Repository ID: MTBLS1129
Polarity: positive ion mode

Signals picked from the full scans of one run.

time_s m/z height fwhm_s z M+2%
207 533.341 3.5e3 2 2 -
207 177.954 4.3e3 3 - -
208 588.825 5.2e3 2 2 -
209 304.247 1.2e4 2 1 -
209 719.708 8.9e3 2 3 -
210 126.990 4.4e3 19 - -
210 257.975 4.4e3 2 - -
210 147.035 4.1e3 178 - -
210 184.002 1.3e4 121 - -
210 577.368 3.6e3 2 - -
210 331.209 1.0e4 4 1 -
210 730.847 4.8e3 2 - -
210 731.093 4.6e3 2 - -
211 98.984 5.1e3 3 - -
211 177.950 4.7e3 15 - -
211 183.079 3.8e3 2 - -
211 198.940 1.6e4 1 1 -
211 188.920 1.4e4 1 - -
211 273.955 8.1e3 16 - -
211 100.111 4.8e3 1 - -
211 272.933 9.6e3 36 - -
211 169.045 3.6e3 36 - -
211 441.182 3.5e3 2 - -
212 255.945 1.5e4 55 - -
212 690.043 1.0e4 2 - -
212 827.656 6.3e3 2 - -
212 690.384 4.6e3 3 - -
212 828.257 4.2e3 2 - -
212 689.880 7.1e3 5 3 -
212 689.711 3.8e3 3 1 -
212 828.053 6.0e3 5 - -
213 171.148 1.5e4 3 - -
213 707.627 5.6e3 2 - -
213 566.303 3.4e3 2 - -
213 707.376 3.3e3 2 2 -
213 712.044 9.4e3 2 3 -
214 282.907 3.3e3 4 - -
214 827.645 4.0e3 3 - -
214 257.979 3.9e3 4 - -
214 690.376 3.9e3 3 - -
215 256.954 3.3e3 17 - -
215 239.966 7.8e3 55 - -
215 199.187 4.4e3 184 - -
216 476.907 5.5e3 2 3 -
216 715.355 3.5e3 2 - -
216 73.532 3.4e3 117 - -
216 695.881 1.0e4 2 2 -
216 236.168 6.6e3 6 - -
216 613.341 3.2e3 2 2 -
216 584.568 6.0e3 2 - -
216 706.871 4.7e3 2 2 -
216 894.394 4.2e3 2 - -
216 895.403 3.9e3 2 - -
216 904.389 3.4e3 2 - -
217 894.899 8.1e3 2 - -
217 894.649 7.2e3 2 2 -
217 584.815 4.7e3 2 - -
217 584.314 3.9e3 2 - -
217 779.418 3.5e3 3 - -
217 149.060 1.6e4 2 - -
217 295.049 5.2e3 2 - -
217 217.104 4.9e3 3 - -
217 199.130 7.0e3 2 - -
218 646.572 6.6e3 3 2 -
218 312.150 5.3e3 3 - -
218 646.321 4.9e3 3 2 -
219 736.398 8.1e3 2 - -
219 272.933 7.9e3 15 - -
219 736.148 5.3e3 2 2 -
219 331.206 1.1e4 3 - -
219 218.151 5.5e3 29 - -
219 236.999 5.2e3 27 - -
219 218.974 3.8e3 26 - -
220 786.596 3.4e3 12 - -
220 798.938 5.2e3 3 3 -
220 282.903 3.1e3 8 - -
220 799.107 6.7e3 2 3 -
220 958.719 4.0e3 2 - -
220 761.583 3.6e3 6 - -
220 278.027 3.1e3 29 - -
221 696.700 4.7e3 3 3 -
221 257.975 4.3e3 2 - -
221 958.915 3.1e3 3 - -
221 282.907 3.2e3 5 - -
222 523.002 3.8e3 1 3 -
222 761.592 3.7e3 2 - -
223 257.979 4.0e3 2 - -
223 537.678 3.6e3 2 3 -
223 440.261 3.1e3 4 - -
224 273.955 4.1e3 15 - -
224 552.350 3.1e3 2 3 -
225 326.084 4.3e3 2 - -
226 177.953 4.3e3 20 - -
227 90.526 4.0e3 148 - -
227 257.979 3.7e3 5 - -
228 385.147 1.9e4 2 1 -
228 401.116 3.9e3 2 - -
228 461.148 7.4e3 2 - -
228 391.162 3.2e3 2 - -
228 463.145 3.1e3 2 - -
229 282.907 3.4e3 4 - -
229 160.984 8.0e3 2 - -
229 440.257 3.9e3 5 - -
229 204.176 5.7e3 2 - -
230 871.978 5.3e3 2 2 -
230 872.218 4.5e3 2 - -
230 315.177 4.1e3 3 - -
230 237.002 5.0e3 2 - -
231 282.903 3.1e3 10 - -
231 399.769 5.7e3 27 - -
232 317.211 3.1e3 2 - -
232 272.936 6.5e3 4 - -
232 353.232 6.4e3 3 - -
232 393.224 7.1e3 3 - -
233 279.092 8.4e3 94 - -
235 782.564 1.0e4 15 1 -
235 407.137 5.4e3 2 - -
235 808.579 4.4e3 21 - -
235 177.949 3.5e3 3 - -
235 734.566 3.4e3 5 - -
236 760.583 2.1e4 22 - -
236 272.933 5.6e3 12 - -
237 787.599 4.4e3 9 - -
237 788.605 4.0e3 4 - -
237 783.572 4.7e3 10 - -
238 688.550 6.1e3 3 - -
238 761.586 8.8e3 24 - -
239 786.598 8.9e3 23 - -
239 797.109 7.9e3 2 - -
239 757.406 5.8e3 3 - -
239 841.564 4.5e3 4 - -
239 797.216 5.7e3 6 - -
240 890.713 4.5e3 2 - -
240 788.613 3.9e3 10 - -
241 241.981 2.3e4 2 - -
241 188.920 1.2e4 2 - -
241 280.097 6.6e3 2 - -
241 273.955 6.1e3 10 - -
241 393.221 6.0e3 4 - -
242 343.055 2.0e4 2 - -
242 365.037 8.0e3 2 - -
242 757.252 3.9e3 3 - -
243 414.337 5.3e3 2 - -
243 841.450 3.5e3 3 - -
243 595.173 3.5e3 2 - -
244 603.974 3.5e3 2 - -
244 612.980 3.2e3 2 - -
244 620.795 4.1e3 1 - -
244 611.785 3.9e3 2 - -
245 658.248 4.8e3 14 - -
245 621.214 4.7e3 11 - -
245 620.592 4.0e3 2 - -
245 771.238 3.4e3 2 - -
245 621.382 3.2e3 1 - -
245 630.592 4.8e3 2 - -
245 629.397 4.4e3 2 - -
245 630.388 4.4e3 2 - -
245 639.193 5.2e3 2 1 -
245 638.404 4.1e3 1 - -
245 639.394 4.0e3 2 - -
245 638.996 3.7e3 2 - -
246 366.139 7.9e3 15 - -
246 647.999 4.9e3 2 - -
246 794.478 3.5e3 5 - -
246 788.620 3.4e3 6 - -
246 647.008 4.3e3 1 - -
246 648.200 4.0e3 2 - -
246 787.608 3.8e3 3 - -
246 647.798 3.3e3 1 - -
246 805.747 3.1e3 3 - -
246 656.804 5.0e3 2 - -
246 550.340 4.2e3 2 - -
246 656.606 4.2e3 2 - -
246 655.814 3.7e3 2 - -
246 656.016 3.6e3 1 - -
246 550.176 3.1e3 1 - -
247 512.197 8.4e3 13 1 -
247 664.617 4.4e3 2 - -
247 557.851 4.0e3 2 - -
247 665.812 4.0e3 1 - -
247 673.621 3.5e3 2 - -
247 558.680 3.5e3 2 - -
247 558.509 3.3e3 2 - -
247 657.234 7.1e3 16 - -
247 565.025 5.3e3 2 - -
247 674.419 5.0e3 2 - -
247 674.616 4.6e3 2 - -
247 557.683 4.3e3 2 - -
247 565.676 3.8e3 2 - -
247 683.221 4.4e3 2 - -
247 564.849 4.1e3 1 - -
247 573.353 3.9e3 2 - -
247 683.422 3.7e3 2 - -
247 682.228 3.6e3 2 - -
247 572.195 3.4e3 2 - -
247 675.410 3.4e3 2 - -
247 571.704 3.4e3 2 - -
248 296.118 7.4e3 2 - -
248 579.868 5.3e3 2 - -
248 573.186 5.3e3 2 - -
248 572.353 5.2e3 2 - -
248 571.535 4.2e3 2 - -
248 579.038 4.2e3 2 - -
248 692.025 4.0e3 2 - -
248 692.227 3.8e3 2 - -
248 683.018 3.2e3 1 - -
248 587.034 6.6e3 2 - -
248 580.687 5.7e3 2 - -
248 588.023 4.7e3 1 - -
248 580.520 4.7e3 1 - -
248 579.203 4.1e3 4 - -
248 691.032 4.1e3 1 - -
248 701.030 3.4e3 2 - -
248 700.040 3.3e3 1 - -
248 579.692 6.6e3 2 3 -
248 299.111 6.1e3 3 - -
248 586.863 4.5e3 2 3 -
248 586.203 4.3e3 2 3 -
248 595.198 5.0e3 2 - -
248 593.546 4.7e3 2 - -
248 709.838 4.5e3 2 - -
248 593.711 4.3e3 1 - -
248 602.699 4.0e3 2 - -
248 594.705 3.9e3 2 3 -
248 709.637 3.5e3 2 - -
248 881.546 3.1e3 3 - -
249 601.052 4.9e3 2 - -
249 602.537 4.4e3 1 - -
249 602.049 3.7e3 2 - -
249 609.381 3.6e3 2 - -
249 717.647 3.2e3 2 - -
249 601.708 5.8e3 2 - -
249 988.761 4.1e3 3 - -
249 608.880 3.9e3 2 3 -
249 609.874 3.9e3 2 - -
249 615.722 3.8e3 2 2 -
249 608.388 3.5e3 2 - -
249 616.381 5.6e3 2 - -
249 623.716 5.4e3 2 3 -
249 616.549 4.9e3 2 - -
249 617.376 4.4e3 2 - -
249 617.207 3.9e3 2 - -
250 624.546 3.9e3 2 - -
250 375.235 6.1e3 2 - -
250 623.891 4.0e3 2 - -
250 632.048 3.3e3 1 - -
250 761.889 3.2e3 2 - -
250 279.096 7.9e3 2 - -
250 631.223 4.4e3 3 - -
252 393.226 5.8e3 4 - -
252 213.146 4.5e3 2 - -
253 357.137 4.5e3 3 - -
253 487.155 5.7e3 2 - -
253 493.164 4.2e3 2 - -
253 261.110 5.6e3 3 - -
254 294.089 9.0e3 2 - -
254 238.064 8.5e3 2 - -
254 266.174 8.2e3 3 - -
254 226.182 5.7e3 2 - -
254 272.933 5.8e3 2 - -
255 307.181 4.1e3 2 - -
256 356.076 3.8e3 2 - -
256 929.131 5.2e3 2 - -
256 126.997 3.3e3 4 - -
257 479.142 1.7e4 3 1 106
257 290.074 8.6e3 3 - -
257 929.305 4.8e3 8 - -
258 202.217 9.2e3 2 - -
258 255.013 3.1e3 3 - -
259 353.229 5.4e3 3 - -
259 236.999 4.8e3 7 - -
260 377.228 4.1e3 2 - -
261 279.096 7.3e3 3 1 -
261 262.239 1.5e4 2 - -
261 199.187 8.4e3 4 - -
262 272.936 6.3e3 8 - -
262 126.996 3.6e3 4 - -
263 257.979 3.5e3 9 - -
263 412.285 7.2e3 2 1 -
263 430.295 5.4e3 2 - -
263 414.297 3.7e3 3 - -
264 219.898 3.1e3 94 - -
264 585.267 5.6e3 2 - -
264 627.533 3.6e3 41 - -
264 163.076 3.4e3 3 - -
264 245.138 3.6e3 2 - -
265 246.151 8.3e3 4 - -
265 246.154 7.4e3 3 - -
265 216.101 5.5e3 2 - -
265 115.962 3.6e3 46 - -
266 236.999 4.7e3 4 - -
266 210.185 4.5e3 3 - -
267 272.933 6.6e3 4 - -
270 272.936 6.6e3 3 - -
270 177.950 3.9e3 28 - -
271 198.941 1.4e4 2 - -
271 316.055 1.2e4 2 - -
271 280.098 9.1e3 3 - -
271 151.035 8.4e3 106 - -
271 273.956 6.4e3 21 - -
272 181.122 4.8e3 2 - -
272 239.966 6.8e3 15 - -
273 279.092 7.7e3 6 - -
273 272.933 6.8e3 4 - -
274 557.220 1.5e4 2 1 -
274 261.107 3.3e3 2 - -
275 177.955 3.3e3 3 - -
276 287.173 7.4e3 2 - -
277 367.135 7.5e3 2 - -
278 272.936 7.3e3 4 - -
278 250.177 1.2e4 7 1 -
278 255.945 1.1e4 25 - -
279 761.586 3.4e3 13 - -
280 279.092 1.1e4 97 - -
280 208.943 6.1e3 176 - -
280 301.075 5.0e3 58 - -
281 115.962 4.2e3 14 - -
281 219.899 3.2e3 9 - -
283 247.176 3.7e3 2 - -
283 282.903 3.4e3 25 - -
284 223.063 3.1e3 2 - -
284 292.153 2.4e4 3 1 -
284 583.255 5.7e3 2 - -
285 272.933 7.9e3 14 - -
285 160.986 7.1e3 31 - -
285 165.046 7.0e3 178 - -
285 494.317 5.2e3 2 - -
285 255.010 3.3e3 46 - -
285 257.979 3.2e3 17 - -
286 156.041 9.1e3 164 2 -
286 236.999 5.4e3 38 - -
287 359.289 5.6e3 2 - -
287 206.189 4.1e3 3 - -
287 260.166 3.7e3 3 - -
287 219.899 3.3e3 2 - -
290 353.157 5.6e3 2 - -
290 633.254 4.6e3 3 1 -
291 272.936 7.6e3 4 - -
291 237.002 4.7e3 4 - -
291 309.130 1.2e4 3 1 -
292 240.232 5.3e3 3 - -
292 343.293 4.1e3 3 - -
292 365.277 6.1e3 3 - -
292 255.157 4.3e3 3 - -
293 158.961 9.8e3 120 - -
294 350.140 4.5e3 3 - -
294 171.138 3.9e3 3 - -
294 488.267 4.1e3 2 - -
295 301.284 3.8e3 2 - -
295 472.304 3.5e3 2 - -
295 231.907 6.0e3 7 - -
295 219.896 3.3e3 4 - -
296 272.933 7.8e3 8 - -
298 344.219 3.9e3 3 - -
298 614.181 5.2e3 4 1 -
298 358.227 4.0e3 2 - -
298 761.586 3.5e3 13 - -
299 288.291 8.1e3 2 - -
299 245.077 7.2e3 2 - -
299 385.305 6.4e3 2 - -
299 149.023 3.2e3 1 - -
301 318.879 1.1e4 1 - -
301 231.907 7.0e3 15 - -
301 273.955 5.2e3 11 - -
301 100.111 4.2e3 2 - -
301 77.038 3.7e3 2 - -
301 357.199 3.2e3 4 - -
301 229.143 3.2e3 5 - -
301 414.299 1.5e4 3 1 -
301 282.903 3.4e3 9 - -
302 272.257 9.2e3 3 - -
302 272.936 7.8e3 7 - -
302 254.249 5.2e3 3 - -
302 485.269 4.0e3 2 - -
303 239.966 7.5e3 24 - -
304 200.238 1.9e4 2 1 -
304 176.554 3.7e3 81 - -
304 282.907 3.4e3 3 - -
305 272.933 8.2e3 27 - -
305 282.903 3.6e3 2 - -
305 219.896 3.4e3 9 - -
306 443.232 5.2e3 2 1 -
306 215.158 1.3e4 3 - -
306 491.228 7.7e3 2 - -
306 535.207 4.5e3 3 1 109
306 493.231 4.2e3 3 - -
307 318.107 5.9e3 3 - -
307 229.139 3.7e3 27 - -
308 254.249 3.9e3 1 - -
309 214.252 1.0e4 2 1 -
310 350.987 6.5e3 4 - -
310 327.007 3.6e3 3 - -
310 329.008 3.4e3 2 - -
310 348.990 6.7e3 4 - -
310 251.000 3.5e3 4 - -
310 329.002 3.3e3 3 - -
311 239.966 7.4e3 8 1 -
311 327.178 3.2e3 3 - -
312 256.299 7.1e3 2 1 -
312 419.240 4.6e3 2 1 -
